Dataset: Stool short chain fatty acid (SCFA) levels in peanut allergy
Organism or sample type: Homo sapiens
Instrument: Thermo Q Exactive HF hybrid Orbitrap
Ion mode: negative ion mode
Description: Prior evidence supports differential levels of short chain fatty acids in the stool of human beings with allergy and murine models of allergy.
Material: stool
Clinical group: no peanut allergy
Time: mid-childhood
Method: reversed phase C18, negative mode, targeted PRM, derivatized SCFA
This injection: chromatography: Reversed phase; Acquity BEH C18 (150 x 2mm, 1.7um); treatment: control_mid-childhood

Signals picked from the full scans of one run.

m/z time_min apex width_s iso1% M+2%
359.8391 4.09 1.5e4 8 - -
296.8636 4.09 1.4e4 11 - -
295.8816 4.09 1.4e4 21 - -
354.8579 4.09 1.4e4 14 - -
332.9318 4.09 1.4e4 25 - -
314.8601 4.09 1.3e4 3 - -
374.8466 4.09 1.2e4 6 - -
398.8416 4.09 1.1e4 12 - -
261.9141 4.09 1.1e4 3 - -
237.9073 4.09 1.1e4 3 - -
308.8901 4.09 9.1e3 4 - -
189.8700 4.10 2.7e4 15 - -
198.8942 4.10 2.3e4 12 - -
249.9419 4.10 2.1e4 9 - -
244.9001 4.10 2.0e4 8 - -
441.7862 4.10 1.6e4 8 - -
344.8218 4.10 1.5e4 12 - -
213.8726 4.10 1.4e4 16 - -
312.8878 4.10 1.4e4 5 - -
316.8487 4.10 1.3e4 15 - -
349.9015 4.10 1.1e4 7 - -
254.8800 4.10 1.0e4 4 - -
360.8809 4.10 9.6e3 6 - -
291.8649 4.10 2.7e4 26 - -
184.8945 4.10 2.6e4 14 - -
318.8749 4.10 2.3e4 16 - -
261.9196 4.10 1.8e4 13 - -
398.8865 4.10 1.8e4 13 - -
354.8352 4.10 1.4e4 14 - -
426.8068 4.10 1.2e4 16 - -
211.9076 4.10 1.2e4 14 - -
392.8697 4.10 1.1e4 3 - -
237.9243 4.11 1.3e4 38 - -
316.8696 4.11 1.0e4 4 - -
259.1095 4.11 9.2e3 2 - -
314.8505 4.11 2.7e4 19 - -
287.9058 4.11 2.6e4 40 - -
187.8881 4.11 2.1e4 12 - -
184.8890 4.11 2.1e4 19 - -
324.8821 4.11 2.1e4 13 - -
194.9323 4.11 1.7e4 9 - -
274.8589 4.11 1.6e4 11 - -
411.8935 4.11 1.3e4 30 - -
333.8972 4.11 1.3e4 3 - -
186.8873 4.11 1.3e4 16 - -
320.8708 4.11 1.3e4 14 - -
189.8883 4.11 1.3e4 15 - -
179.8411 4.11 8.4e3 3 - -
291.8836 4.12 2.6e4 21 - -
193.9260 4.12 2.6e4 11 - -
308.0500 4.12 2.3e4 7 - -
281.0891 4.12 2.3e4 5 - -
158.8921 4.12 2.2e4 13 - -
213.8870 4.12 2.0e4 15 - -
207.8776 4.12 2.0e4 7 - -
390.8745 4.12 1.9e4 11 - -
211.9140 4.12 1.7e4 9 - -
200.8895 4.12 1.6e4 10 - -
367.8150 4.12 1.5e4 10 - -
151.0390 4.12 1.1e4 24 - -
414.7893 4.12 1.0e4 6 - -
469.7810 4.12 9.9e3 8 - -
294.9856 4.12 9.7e3 2 - -
159.1017 4.12 8.1e3 3 - -
335.8807 4.12 8.0e3 3 - -
229.8739 4.12 2.4e4 30 - -
322.8632 4.12 1.6e4 13 - -
249.0627 4.12 1.6e4 4 - -
267.8479 4.12 1.5e4 26 - -
159.8591 4.12 1.3e4 12 - -
333.9292 4.12 1.2e4 11 - -
483.7972 4.13 8.4e3 2 - -
199.8043 4.13 1.8e4 20 - -
195.9064 4.13 1.2e4 17 - -
341.9055 4.13 1.1e4 25 - -
482.8115 4.13 9.3e3 16 - -
287.9159 4.13 9.2e3 4 - -
199.9392 4.13 9.2e3 1 - -
439.8143 4.13 7.4e3 2 - -
291.8745 4.13 2.1e4 17 - -
410.8124 4.13 2.0e4 18 - -
333.8983 4.13 2.0e4 62 - -
207.9839 4.13 1.8e4 3 - -
359.8710 4.13 1.8e4 27 - -
315.8637 4.13 1.7e4 20 - -
219.9308 4.13 1.6e4 28 - -
241.0658 4.13 1.4e4 5 - -
342.8431 4.13 1.3e4 15 - -
372.9040 4.13 1.3e4 10 - -
418.8457 4.14 2.2e4 15 - -
273.9233 4.14 1.7e4 23 - -
463.7679 4.14 1.4e4 11 - -
155.9305 4.14 1.1e4 6 - -
177.8439 4.14 1.1e4 12 - -
182.9766 4.14 1.0e4 5 - -
169.9066 4.14 9.4e3 4 - -
175.9410 4.14 8.5e3 2 - -
255.9182 4.14 8.1e3 4 - -
233.0064 4.14 1.7e4 6 - -
248.9217 4.14 1.2e4 2 - -
228.9598 4.14 9.7e3 13 - -
163.0391 4.14 8.3e3 2 - -
304.9170 4.15 2.3e4 29 - -
267.8868 4.15 2.0e4 19 - -
369.8609 4.15 1.3e4 17 - -
240.9025 4.15 1.0e4 26 - -
209.9290 4.15 8.8e3 3 - -
403.8782 4.15 2.8e4 33 - -
265.8508 4.15 2.4e4 22 - -
355.8934 4.15 1.5e4 17 - -
427.8582 4.15 1.2e4 30 - -
325.8621 4.16 2.0e4 33 - -
234.9114 4.16 1.9e4 67 - -
223.9017 4.16 1.8e4 8 - -
283.9540 4.16 1.2e4 7 - -
338.8303 4.16 8.9e3 2 - -
164.9303 4.16 8.1e3 2 - -
164.0344 4.16 1.2e4 18 - -
299.9907 4.17 2.1e4 5 - -
233.9989 4.17 1.6e4 5 - -
369.9055 4.17 1.6e4 19 - -
402.8544 4.17 1.5e4 6 - -
388.8911 4.17 1.2e4 27 - -
410.8309 4.17 1.1e4 2 - -
357.8306 4.17 8.2e3 2 - -
257.8190 4.17 2.0e4 34 - -
283.9467 4.17 1.8e4 22 - -
377.8574 4.17 1.3e4 13 - -
405.8761 4.17 9.2e3 2 - -
171.0266 4.17 8.6e3 2 - -
242.8870 4.17 8.5e3 6 - -
282.9496 4.17 2.9e4 43 - -
153.9322 4.17 2.1e4 26 - -
382.8382 4.17 1.5e4 11 - -
237.8972 4.17 1.4e4 7 - -
203.8438 4.17 1.3e4 13 - -
287.9124 4.17 1.1e4 11 - -
393.8493 4.17 1.1e4 20 - -
236.8871 4.17 1.0e4 2 - -
350.8761 4.17 8.9e3 11 - -
182.9207 4.17 6.8e3 2 - -
411.8547 4.18 1.1e4 24 - -
275.8240 4.18 2.3e4 20 - -
240.8705 4.18 1.1e4 2 - -
421.8434 4.18 9.9e3 18 - -
161.9247 4.18 9.5e3 5 - -
312.8876 4.18 7.9e3 2 - -
195.8102 4.19 2.4e4 20 - -
273.8271 4.19 2.3e4 18 - -
255.8219 4.19 1.9e4 28 - -
353.8569 4.19 1.9e4 4 - -
323.9004 4.19 1.9e4 17 - -
276.9221 4.19 1.3e4 14 - -
437.8485 4.19 1.1e4 18 - -
336.8906 4.19 1.0e4 21 - -
316.9059 4.19 9.9e3 27 - -
269.9259 4.19 8.2e3 3 - -
447.8267 4.19 8.2e3 4 - -
179.8410 4.19 8.1e3 10 - -
234.7612 4.19 7.8e3 1 - -
156.9866 4.19 7.7e3 2 - -
395.9611 4.19 1.1e4 16 - -
200.9189 4.19 9.8e3 94 - -
194.9363 4.19 9.1e3 28 - -
397.8257 4.19 7.8e3 2 - -
351.9006 4.20 1.3e4 23 - -
155.9304 4.20 1.0e4 21 - -
369.8437 4.20 1.0e4 19 - -
181.8967 4.20 7.9e3 2 - -
412.8094 4.20 7.8e3 3 - -
261.9141 4.20 7.6e3 3 - -
259.9096 4.20 7.4e3 3 - -
354.8958 4.20 9.4e3 7 - -
319.8875 4.20 9.3e3 36 - -
226.9176 4.21 2.6e4 69 - -
321.9034 4.21 2.3e4 24 - -
223.9016 4.21 1.5e4 3 - -
321.9114 4.21 1.1e4 23 - -
194.9458 4.21 9.5e3 21 - -
222.9058 4.21 7.9e3 2 - -
174.9255 4.21 7.8e3 6 - -
181.9311 4.21 7.4e3 3 - -
321.9424 4.21 2.3e4 29 - -
337.8889 4.21 1.8e4 19 - -
305.9176 4.21 1.4e4 22 - -
216.9184 4.21 1.3e4 31 - -
187.0969 4.21 1.1e4 6 - -
277.8210 4.21 1.0e4 3 - -
185.0811 4.21 1.0e4 27 - -
235.9898 4.22 2.0e4 5 - -
207.9837 4.22 1.4e4 5 - -
303.9318 4.22 9.8e3 6 - -
261.0838 4.22 8.9e3 5 - -
223.9176 4.22 8.2e3 6 - -
168.9885 4.22 7.4e3 3 - -
196.0690 4.22 1.1e4 9 - -
301.9341 4.22 1.5e4 41 - -
283.9291 4.22 1.4e4 28 - -
285.9267 4.22 1.0e4 24 - -
359.8619 4.22 9.2e3 5 - -
